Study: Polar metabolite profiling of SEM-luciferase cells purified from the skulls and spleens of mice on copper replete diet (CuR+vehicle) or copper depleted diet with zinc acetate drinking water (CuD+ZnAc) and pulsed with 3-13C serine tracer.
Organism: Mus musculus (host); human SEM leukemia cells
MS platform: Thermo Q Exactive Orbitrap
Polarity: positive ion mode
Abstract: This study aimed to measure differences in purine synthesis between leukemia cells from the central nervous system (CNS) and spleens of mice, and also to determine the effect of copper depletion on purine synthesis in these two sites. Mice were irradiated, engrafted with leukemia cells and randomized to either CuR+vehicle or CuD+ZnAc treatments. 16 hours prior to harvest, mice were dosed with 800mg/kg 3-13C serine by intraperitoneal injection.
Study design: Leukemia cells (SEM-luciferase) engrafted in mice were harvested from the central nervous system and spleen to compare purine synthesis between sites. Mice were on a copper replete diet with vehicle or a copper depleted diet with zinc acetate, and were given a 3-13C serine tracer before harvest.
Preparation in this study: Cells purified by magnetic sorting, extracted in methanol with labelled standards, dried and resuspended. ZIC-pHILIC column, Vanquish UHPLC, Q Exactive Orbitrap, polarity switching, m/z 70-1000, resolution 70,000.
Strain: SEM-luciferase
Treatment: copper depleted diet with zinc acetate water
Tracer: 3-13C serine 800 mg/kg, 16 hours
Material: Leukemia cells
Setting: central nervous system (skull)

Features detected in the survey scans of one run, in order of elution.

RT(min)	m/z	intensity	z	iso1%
7.36	250.045	2.2e5	-	-
7.36	220.115	2.0e5	-	-
7.36	183.076	1.6e5	-	-
7.37	345.029	1.2e6	-	-
7.37	291.059	8.6e5	-	-
7.37	301.041	4.2e5	-	-
7.37	220.078	4.1e5	-	-
7.37	319.050	4.1e5	-	-
7.37	227.099	3.7e5	-	-
7.37	237.103	2.5e5	-	-
7.37	278.077	2.5e5	-	-
7.37	273.050	2.4e5	-	-
7.37	154.049	2.2e5	-	-
7.37	127.050	2.1e5	-	-
7.37	196.060	2.0e5	-	-
7.37	144.157	1.5e5	-	-
7.39	231.093	1.2e6	-	-
7.39	293.088	5.6e5	-	-
7.39	308.122	5.4e5	-	-
7.39	239.135	4.5e5	-	-
7.39	128.070	4.3e5	-	-
7.39	347.042	4.2e5	-	-
7.39	330.044	3.5e5	-	-
7.39	250.982	3.5e5	-	-
7.39	201.086	3.2e5	-	-
7.39	208.043	3.0e5	-	-
7.39	157.096	1.5e5	-	-
7.41	210.059	8.8e5	-	-
7.41	207.074	7.4e5	-	-
7.41	202.034	6.1e5	-	-
7.41	202.070	5.1e5	-	-
7.41	143.033	4.8e5	-	-
7.41	293.075	4.8e5	-	-
7.41	190.034	4.5e5	-	-
7.41	346.108	4.3e5	-	-
7.41	721.983	3.0e5	-	-
7.41	119.085	2.2e5	-	-
7.41	156.065	1.9e5	-	-
7.41	256.088	1.8e5	-	-
7.41	280.092	1.7e5	-	-
7.41	346.983	1.5e5	-	-
7.43	219.131	1.1e6	-	-
7.43	307.054	7.2e5	-	-
7.43	118.122	6.9e5	-	-
7.43	146.044	6.6e5	-	-
7.43	717.989	6.2e5	-	-
7.43	241.125	6.1e5	-	-
7.43	115.038	5.0e5	-	-
7.43	225.068	4.9e5	-	-
7.43	261.053	4.6e5	-	-
7.43	156.028	4.6e5	-	-
7.43	81.033	4.1e5	-	-
7.43	112.039	3.7e5	-	-
7.43	357.065	3.3e5	-	-
7.43	337.146	2.9e5	-	-
7.43	167.033	2.0e5	-	-
7.43	313.131	2.0e5	-	-
7.43	234.036	1.8e5	-	-
7.43	221.062	1.7e5	-	-
7.45	122.096	9.8e5	-	-
7.45	375.179	9.4e5	-	-
7.45	209.075	6.8e5	-	-
7.45	181.037	6.8e5	-	-
7.45	203.055	6.4e5	-	-
7.45	84.044	5.3e5	-	-
7.45	715.993	4.7e5	-	-
7.45	178.070	3.7e5	-	-
7.45	341.028	3.5e5	-	-
7.45	198.184	2.6e5	-	-
7.45	246.063	2.5e5	-	-
7.45	310.299	2.4e5	-	-
7.45	296.086	2.4e5	-	-
7.45	256.257	2.3e5	-	-
7.45	189.984	2.0e5	-	-
7.45	156.101	1.9e5	-	-
7.47	719.986	5.3e5	-	-
7.47	174.075	4.9e5	-	-
7.47	872.048	3.9e5	-	-
7.47	212.163	3.2e5	-	-
7.47	215.053	2.9e5	-	-
7.47	197.044	2.6e5	-	-
7.47	142.049	2.2e5	-	-
7.47	247.123	1.9e5	-	-
7.47	245.188	1.6e5	-	-
7.49	287.034	1.4e6	-	-
7.49	718.025	7.9e5	-	-
7.49	342.989	4.3e5	-	-
7.49	147.028	4.3e5	-	-
7.49	445.028	4.3e5	-	-
7.49	192.105	3.4e5	-	-
7.49	75.099	2.5e5	-	-
7.49	158.096	2.5e5	-	-
7.49	606.026	2.3e5	-	-
7.49	233.061	2.2e5	-	-
7.49	279.061	2.1e5	-	-
7.51	351.142	1.1e6	1	25
7.51	495.032	1.1e6	-	-
7.51	554.023	1.0e6	-	-
7.51	90.091	7.1e5	-	-
7.51	555.022	6.0e5	-	-
